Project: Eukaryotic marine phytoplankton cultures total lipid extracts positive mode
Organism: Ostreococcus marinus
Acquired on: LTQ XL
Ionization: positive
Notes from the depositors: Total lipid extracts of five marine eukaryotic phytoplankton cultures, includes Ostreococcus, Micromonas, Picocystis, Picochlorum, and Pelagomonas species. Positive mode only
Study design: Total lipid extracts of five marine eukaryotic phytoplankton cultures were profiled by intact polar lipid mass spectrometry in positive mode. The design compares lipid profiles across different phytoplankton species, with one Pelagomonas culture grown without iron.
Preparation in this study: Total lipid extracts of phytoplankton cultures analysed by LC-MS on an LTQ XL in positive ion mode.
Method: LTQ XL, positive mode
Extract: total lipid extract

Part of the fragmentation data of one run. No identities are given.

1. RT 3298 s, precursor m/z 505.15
194.9202(5.5)
213.1155(7.7)
231.1530(4.3)
305.1799(59.6)
306.2333(6.3)
425.1531(100.0)
426.2682(11.3)
436.7510(4.6)
487.1334(29.5)
488.2106(3.5)

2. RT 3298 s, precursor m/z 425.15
131.0335(13.6)
138.9328(75.7)
143.0024(12.7)
145.0739(7.5)
155.0110(10.0)
156.9936(9.6)
171.0738(17.0)
173.2159(12.1)
177.0411(71.1)
187.1694(11.7)
194.9555(100.0)
201.2499(10.4)
213.1636(17.9)
227.2670(9.9)
229.2415(7.4)
249.0080(30.3)
253.2426(11.4)
271.1474(7.7)

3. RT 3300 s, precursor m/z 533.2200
194.9809(11.0)
200.9317(3.5)
213.0437(6.1)
241.1369(17.9)
259.2514(4.4)
333.2011(78.1)
334.2839(10.0)
453.1865(100.0)
454.2344(14.3)
464.7917(3.7)
470.3563(3.4)
515.1478(39.5)
516.1412(4.8)

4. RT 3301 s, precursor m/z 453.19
138.9936(27.9)
159.0099(6.1)
161.0398(5.5)
170.9958(9.1)
173.0470(3.4)
177.0428(3.4)
185.1273(6.1)
194.9597(100.0)
213.0885(11.0)
241.1371(27.7)

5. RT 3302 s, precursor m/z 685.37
266.9953(4.8)
280.9865(4.5)
341.0322(38.0)
342.0220(10.1)
342.9288(7.7)
355.0347(18.0)
356.0813(6.4)
429.0143(100.0)
430.0497(33.8)
430.9896(15.6)
548.8928(3.7)
616.7393(8.2)
625.8504(3.6)
638.6486(5.1)

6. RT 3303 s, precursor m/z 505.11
195.0333(6.0)
213.0869(6.8)
231.2029(4.1)
305.1974(63.3)
306.2719(4.3)
425.1602(100.0)
426.2230(6.1)
487.1285(31.6)

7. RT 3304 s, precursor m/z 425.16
128.1108(6.1)
131.1283(7.1)
138.8861(79.5)
145.1566(13.1)
147.0529(7.4)
154.8716(8.2)
157.1531(10.9)
160.8057(9.7)
171.0913(10.4)
175.0924(7.5)
177.0623(67.7)
187.2395(9.3)
195.0303(100.0)
200.9837(8.3)
213.0923(20.4)
227.0941(5.6)
237.2455(6.4)
249.0048(17.8)

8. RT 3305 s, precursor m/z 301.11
170.9280(100.0)
171.9922(5.4)
189.0247(99.9)
190.0380(10.3)

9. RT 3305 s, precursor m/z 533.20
173.1318(3.1)
195.0616(9.9)
212.9374(7.5)
241.1283(15.0)
259.0743(4.6)
333.2239(73.0)
334.2103(10.8)
396.8446(3.5)
453.2065(100.0)
454.2982(13.1)
464.8199(4.3)
515.1360(42.7)
516.1193(8.3)

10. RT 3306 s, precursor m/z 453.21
139.0161(24.0)
161.0393(8.8)
171.1039(8.0)
177.1055(4.3)
185.0727(7.2)
194.9906(100.0)
213.0653(13.0)
241.1889(33.3)

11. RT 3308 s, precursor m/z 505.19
194.9668(5.0)
213.0482(8.5)
231.1776(3.8)
305.1672(60.9)
306.1797(5.1)
425.1674(100.0)
426.2583(6.3)
436.8210(3.4)
487.1235(31.4)
488.2141(3.0)

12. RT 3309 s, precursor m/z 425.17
121.0524(5.1)
131.0868(9.2)
138.9736(67.4)
143.0678(6.6)
145.1665(7.7)
154.9083(9.5)
157.0607(11.1)
158.9232(11.6)
171.1128(8.4)
173.0198(14.1)
177.0464(68.5)
195.0468(100.0)
211.1263(7.1)
213.1458(20.4)
223.0301(6.3)
237.0179(6.0)
249.0244(16.9)
271.2492(8.4)

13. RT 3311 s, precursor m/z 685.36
221.0432(5.4)
266.9810(5.4)
280.9666(3.8)
324.9506(4.1)
341.0018(47.5)
342.0601(12.3)
343.0297(9.8)
355.1046(21.4)
357.1824(5.4)
428.9518(100.0)
430.0448(40.2)
431.0057(17.2)
548.7609(4.1)
598.6439(3.4)
616.6816(7.0)
617.7199(3.2)
639.0656(5.6)
667.4869(4.3)

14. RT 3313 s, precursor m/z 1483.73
868.0673(66.4)
916.3291(100.0)
1029.6115(37.4)
1067.6705(32.5)
1135.6250(31.8)
1142.5828(30.8)
1203.5935(30.2)
1230.3402(57.6)
1274.6746(53.9)
1324.1841(38.7)
1361.3999(37.4)
1412.4874(48.8)
1416.1376(56.8)
1422.3431(49.9)
1428.6808(33.3)
1435.9993(31.7)
1466.2151(32.1)
1469.2821(34.5)

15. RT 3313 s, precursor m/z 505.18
195.0700(4.5)
213.0734(6.3)
231.1798(4.1)
305.1829(59.5)
306.2135(3.5)
425.1736(100.0)
426.3053(6.3)
487.1156(28.9)

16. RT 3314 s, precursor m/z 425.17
129.0710(9.8)
131.0484(11.6)
138.8835(73.7)
140.9984(9.1)
143.0652(6.3)
145.1108(7.2)
146.9685(6.4)
154.9588(9.1)
157.0249(12.4)
159.1118(9.9)
168.9920(6.1)
171.1140(8.4)
175.0276(6.7)
177.0157(73.0)
187.1508(7.9)
194.9652(100.0)
212.9880(21.6)
249.0746(19.5)

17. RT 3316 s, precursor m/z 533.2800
194.9887(7.1)
213.0073(7.2)
241.2312(16.5)
259.2433(3.9)
333.2076(70.8)
334.2468(8.5)
453.1994(100.0)
454.2749(16.2)
464.7805(4.3)
474.5023(4.0)
515.1351(43.4)
516.1949(11.4)

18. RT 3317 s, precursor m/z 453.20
138.8747(32.1)
171.0744(3.5)
187.1368(4.3)
194.9647(100.0)
213.0448(9.3)
241.2161(27.6)
242.2536(4.1)
316.3726(3.3)

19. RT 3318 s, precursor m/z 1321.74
722.2887(16.5)
1139.5022(20.5)
1254.5015(18.1)
1261.7034(21.0)
1263.1167(19.1)
1268.0544(21.3)
1274.7377(31.5)
1278.8914(56.4)
1279.6404(17.5)
1286.6027(18.1)
1289.4419(16.8)
1290.0917(100.0)
1293.7622(28.7)
1301.1011(26.0)
1302.6304(50.0)
1303.6116(18.3)
1306.6755(26.1)
1310.3342(25.2)

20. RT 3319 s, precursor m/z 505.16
195.0181(4.3)
213.1264(8.5)
231.2044(4.0)
305.2007(58.3)
306.2610(3.2)
425.1779(100.0)
426.2799(4.7)
487.0899(29.7)

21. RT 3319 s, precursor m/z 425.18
128.0048(6.9)
131.0577(9.1)
138.9212(64.1)
143.0650(9.2)
146.9428(6.5)
159.0975(7.7)
171.1444(10.7)
173.1020(6.2)
177.0254(52.7)
185.1258(11.5)
187.0770(6.0)
195.0572(100.0)
197.0660(7.1)
213.1541(21.6)
222.9666(8.8)
237.0084(8.3)
249.0369(18.7)
271.2145(6.0)

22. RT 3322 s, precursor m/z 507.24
194.9503(7.5)
201.0855(3.6)
213.1160(6.8)
214.0667(5.0)
215.1890(4.4)
305.1700(25.6)
306.1675(47.8)
307.2153(66.2)
308.2191(7.2)
392.9616(5.5)
425.1694(28.4)
426.2363(100.0)
427.1816(83.7)
428.2552(13.8)
445.1907(6.1)
488.1175(32.1)
489.1695(29.9)
490.1953(3.6)

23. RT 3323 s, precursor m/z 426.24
129.0340(11.6)
138.9258(97.8)
140.0321(10.1)
143.0777(6.8)
146.9986(7.4)
149.1254(7.8)
172.0490(9.0)
176.9334(84.8)
177.9436(8.6)
195.0264(100.0)
196.0210(11.2)
198.1709(7.8)
213.0645(15.4)
214.0723(17.5)
215.1508(19.6)
233.1977(9.0)
237.0694(7.5)
249.0362(14.3)

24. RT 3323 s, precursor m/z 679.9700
413.3831(8.3)
542.7526(4.9)
543.6857(4.3)
544.6644(4.5)
552.8052(5.0)
562.6690(3.8)
567.1323(4.4)
594.6666(5.2)
600.0159(3.7)
610.6548(13.5)
612.7712(11.6)
618.8354(3.9)
620.7814(4.4)
623.0909(9.2)
632.6176(5.4)
633.7256(6.2)
661.4614(6.4)
663.2977(100.0)

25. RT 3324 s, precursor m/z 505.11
195.0151(4.7)
213.1140(8.6)
231.2423(3.1)
305.1531(58.9)
425.1548(100.0)
487.1100(29.1)

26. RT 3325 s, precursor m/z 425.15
129.0965(10.7)
138.9832(79.6)
145.0449(8.2)
147.0369(8.9)
155.0271(10.6)
157.0078(11.1)
161.0585(8.2)
171.0992(5.5)
173.0866(6.8)
176.9300(50.0)
185.1553(6.1)
187.0940(7.9)
189.1641(5.9)
195.0403(100.0)
213.1469(19.5)
223.0585(8.4)
237.0623(6.6)
248.9684(23.9)

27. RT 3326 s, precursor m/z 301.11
171.0135(92.6)
172.0485(9.8)
188.9266(100.0)
190.0751(10.5)

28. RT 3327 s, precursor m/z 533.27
161.1281(3.4)
185.2115(5.0)
195.0695(10.0)
200.9019(5.0)
213.0083(5.3)
241.2870(15.7)
333.1844(74.2)
334.1290(12.1)
396.8657(5.8)
406.9023(3.1)
418.9487(3.5)
453.2176(100.0)
454.3064(26.4)
464.7280(10.8)
514.5401(5.6)
515.2219(43.9)
516.1585(9.8)

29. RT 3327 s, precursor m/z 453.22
133.0691(9.6)
139.0142(17.0)
145.0931(4.4)
154.9638(8.7)
159.0335(6.4)
161.0533(6.3)
171.1059(6.4)
173.1071(4.2)
177.0525(3.5)
185.0388(5.9)
195.0453(100.0)
199.1994(3.2)
213.0425(10.3)
241.2225(27.5)
301.2573(4.1)

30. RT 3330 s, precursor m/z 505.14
194.9485(4.6)
213.0588(7.0)
305.1959(55.1)
425.1490(100.0)
487.1376(28.1)

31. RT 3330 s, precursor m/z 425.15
121.1011(6.6)
129.0648(8.0)
131.0844(7.8)
139.0435(80.9)
145.1004(9.0)
147.0382(5.6)
155.0589(7.0)
157.1140(8.0)
159.1691(10.0)
171.0596(11.0)
173.1057(7.4)
176.9342(73.0)
185.0268(6.4)
187.0077(9.0)
194.9632(100.0)
213.1347(18.9)
237.0681(7.2)
249.0638(25.0)

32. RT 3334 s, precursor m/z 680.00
413.1923(4.5)
479.2385(5.3)
542.7722(12.8)
544.7635(9.1)
552.8712(4.8)
554.7337(5.0)
562.7958(7.2)
610.7232(9.4)
612.7953(11.1)
620.6242(3.9)
622.9887(6.6)
632.7667(3.8)
633.7793(4.1)
655.9178(6.5)
660.5930(7.5)
661.5152(11.7)
662.3327(6.2)
663.3735(100.0)

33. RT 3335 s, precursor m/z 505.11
195.0831(5.2)
213.0502(8.8)
231.2036(3.2)
305.1852(59.0)
425.2157(100.0)
487.1348(27.3)

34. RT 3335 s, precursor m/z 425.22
129.0245(7.4)
138.9220(88.8)
143.1129(9.5)
145.0484(10.5)
149.0892(7.1)
155.0460(9.7)
157.0560(12.2)
159.0295(7.8)
171.0462(18.5)
176.8758(63.9)
185.1425(8.0)
187.0566(10.6)
194.9471(100.0)
213.0603(27.2)
231.2553(7.9)
237.0211(12.3)
248.9678(29.7)
271.2665(7.0)

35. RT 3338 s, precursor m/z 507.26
195.0463(5.9)
201.0278(3.4)
213.0426(7.2)
214.1830(5.3)
215.1839(3.3)
305.1527(25.8)
306.1835(45.2)
307.2004(37.5)
308.2437(4.9)
425.1604(28.5)
426.2064(100.0)
427.2243(58.2)
428.1685(6.0)
438.9193(3.4)
488.0976(33.6)
489.1012(21.3)
490.1861(3.8)

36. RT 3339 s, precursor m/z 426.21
129.0541(9.6)
138.9846(83.8)
139.9204(7.8)
143.1812(9.7)
145.0719(9.0)
147.0391(11.8)
156.9912(7.4)
159.0595(10.3)
173.0481(7.3)
175.2277(7.4)
176.9381(54.9)
178.0265(12.9)
185.2011(7.3)
194.9554(100.0)
196.0507(31.8)
213.0752(12.1)
248.9091(20.3)
250.0632(10.7)

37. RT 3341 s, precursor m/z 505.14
195.0098(4.7)
213.0924(7.4)
231.1954(3.2)
305.1709(55.3)
425.1553(100.0)
487.0897(27.6)

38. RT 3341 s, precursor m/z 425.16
128.9658(7.7)
130.9805(7.4)
133.1138(6.8)
138.8893(88.4)
143.0568(7.4)
145.0986(7.3)
147.0376(7.5)
154.9111(6.3)
157.0499(7.3)
159.0943(7.4)
163.1572(6.4)
171.0787(16.0)
173.0567(7.8)
176.9208(82.6)
187.1205(7.9)
194.9187(100.0)
213.0492(34.8)
249.0773(20.8)

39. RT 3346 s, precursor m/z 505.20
195.0425(4.7)
213.0705(7.8)
231.1695(3.2)
305.2341(56.3)
425.1394(100.0)
426.1628(4.5)
487.1105(30.1)

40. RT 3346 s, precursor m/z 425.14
119.0434(10.3)
121.0861(8.1)
129.0511(11.6)
138.8871(76.7)
143.1408(10.3)
145.0862(15.1)
147.0944(12.6)
157.1321(8.3)
159.1026(8.3)
171.0363(16.0)
175.0005(8.8)
176.9415(64.1)
184.9182(12.9)
187.0964(13.4)
194.9422(100.0)
213.1202(24.0)
249.0247(21.9)
271.1755(8.4)

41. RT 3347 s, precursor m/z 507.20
194.9989(5.8)
213.0416(6.5)
214.0856(4.5)
305.1767(28.6)
306.2047(45.3)
307.2242(29.5)
425.1804(30.2)
426.1570(100.0)
427.2600(44.9)
428.2772(4.8)
445.2069(3.6)
488.1454(36.2)
489.1780(21.4)

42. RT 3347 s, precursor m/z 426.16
129.1382(7.1)
138.9884(92.9)
143.1252(7.4)
145.0936(8.4)
145.9815(9.5)
147.1415(8.3)
155.0270(10.3)
161.0896(6.9)
172.0431(8.8)
175.0512(8.0)
176.9002(70.2)
178.0159(22.8)
194.9875(100.0)
196.0308(23.4)
213.2052(15.0)
231.1690(7.9)
237.0694(7.2)
249.0180(14.0)

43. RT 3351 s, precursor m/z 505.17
194.9597(4.7)
213.0661(8.5)
305.1780(58.6)
425.1822(100.0)
426.1716(3.3)
487.1537(27.8)

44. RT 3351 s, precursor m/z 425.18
132.9573(7.4)
138.9754(83.5)
143.0096(9.1)
145.0642(12.1)
154.9238(10.6)
157.0690(11.2)
169.0497(8.2)
171.1626(11.8)
173.0729(8.5)
176.9815(66.2)
185.1313(8.2)
187.1059(11.5)
194.9927(100.0)
213.1444(25.3)
227.1387(6.6)
231.0823(6.6)
237.0891(10.7)
249.0429(25.8)

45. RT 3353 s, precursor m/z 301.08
153.0732(3.9)
170.9976(90.3)
171.9255(3.7)
188.9870(100.0)
190.0052(13.7)

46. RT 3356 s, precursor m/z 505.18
195.0764(5.4)
213.1335(7.5)
231.1818(4.0)
305.1772(61.3)
425.1700(100.0)
487.1153(29.7)

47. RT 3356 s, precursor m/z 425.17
128.0040(6.0)
131.0473(6.8)
138.9998(77.1)
143.1356(7.9)
145.0716(8.9)
155.0609(7.5)
157.1101(11.3)
159.0975(7.6)
171.1518(7.7)
173.0830(9.4)
177.0077(61.6)
185.1798(7.0)
187.0752(6.9)
194.9732(100.0)
211.2364(6.7)
213.0178(18.4)
237.0802(9.1)
249.0487(19.1)

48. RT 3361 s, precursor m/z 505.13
195.0171(4.6)
213.0652(7.9)
231.1633(3.4)
305.1703(57.2)
425.1429(100.0)
487.1318(27.1)

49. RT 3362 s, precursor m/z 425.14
131.0131(8.2)
138.9818(87.7)
143.0673(8.1)
145.0566(8.0)
147.0983(7.5)
155.0069(8.3)
157.0877(10.2)
159.0241(7.4)
160.9167(7.8)
169.0399(9.1)
177.0415(72.9)
183.0718(8.4)
185.0567(7.7)
187.0739(8.0)
195.0092(100.0)
197.0863(7.2)
213.0758(20.1)
249.1031(25.1)

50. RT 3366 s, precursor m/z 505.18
195.0430(5.5)
213.1260(7.6)
231.1693(3.8)
305.1753(58.1)
306.1596(4.7)
425.1590(100.0)
426.2193(6.6)
487.1445(28.4)

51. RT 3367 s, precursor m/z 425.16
131.1125(9.8)
138.9633(78.9)
143.0694(9.5)
145.0741(11.1)
147.1309(7.8)
154.9925(5.7)
156.9878(7.8)
171.1698(10.5)
173.1479(5.7)
175.1745(5.4)
176.9657(62.6)
185.1819(7.4)
195.0563(100.0)
213.0652(28.4)
223.1146(5.4)
227.1507(5.4)
237.1169(6.7)
249.0769(23.2)

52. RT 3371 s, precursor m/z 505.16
195.0176(5.2)
213.1006(7.2)
231.1314(3.3)
305.1851(53.7)
425.1499(100.0)
426.2666(3.6)
487.1504(28.2)

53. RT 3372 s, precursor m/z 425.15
120.9532(7.0)
128.9852(7.5)
131.0115(11.7)
138.9031(78.7)
143.0708(7.9)
154.9865(7.8)
156.9499(13.0)
161.0948(7.8)
169.0737(7.9)
171.1143(9.1)
173.1012(7.7)
176.9633(68.2)
185.1041(7.8)
194.9612(100.0)
211.1617(7.8)
213.1001(26.9)
249.0399(17.6)
253.1259(6.9)

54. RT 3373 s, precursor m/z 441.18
288.8787(9.5)
304.8492(8.6)
315.0719(100.0)
316.0915(20.6)
322.9512(10.1)
326.6799(20.1)
354.8837(9.3)
356.7668(6.2)
371.8300(6.8)
372.8129(34.8)
373.7959(6.3)
380.9199(33.1)
383.0053(17.7)
383.9688(13.3)
394.9343(14.6)
395.9005(9.2)
422.2714(10.2)
423.1513(25.6)

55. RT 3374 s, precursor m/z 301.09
170.9200(99.3)
171.9582(12.5)
188.9786(100.0)
190.0473(5.4)

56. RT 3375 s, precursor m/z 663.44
465.0961(3.3)
495.3504(3.5)
526.8466(5.1)
551.2261(40.6)
552.1978(7.2)
607.2931(100.0)
608.3883(15.9)

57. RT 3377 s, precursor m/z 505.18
194.9648(4.9)
213.1671(8.6)
231.1373(3.7)
305.1530(59.0)
425.1775(100.0)
487.1371(29.1)

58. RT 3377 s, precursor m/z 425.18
129.0587(6.4)
131.0246(11.7)
138.9165(95.2)
143.0293(9.4)
145.0866(11.2)
147.0562(8.9)
157.1039(11.7)
159.0305(7.8)
171.0298(8.7)
173.1727(7.6)
176.9025(73.2)
185.0650(7.1)
187.1362(11.5)
194.9472(100.0)
213.1308(29.1)
223.0710(7.8)
237.0307(8.9)
249.1295(26.6)

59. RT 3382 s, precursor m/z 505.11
195.0421(4.5)
213.0541(6.8)
231.1240(3.4)
305.1760(56.4)
425.1534(100.0)
487.1147(30.8)

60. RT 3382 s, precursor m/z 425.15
131.0243(7.2)
133.0680(8.3)
138.9611(81.5)
143.0452(7.9)
145.1085(11.7)
147.0753(6.6)
154.9949(6.8)
157.1212(6.9)
159.0873(8.9)
171.0796(12.7)
173.0873(9.7)
177.0385(68.9)
185.1012(8.0)
187.1768(9.0)
194.9630(100.0)
213.1156(20.7)
237.0971(13.0)
249.0354(23.8)
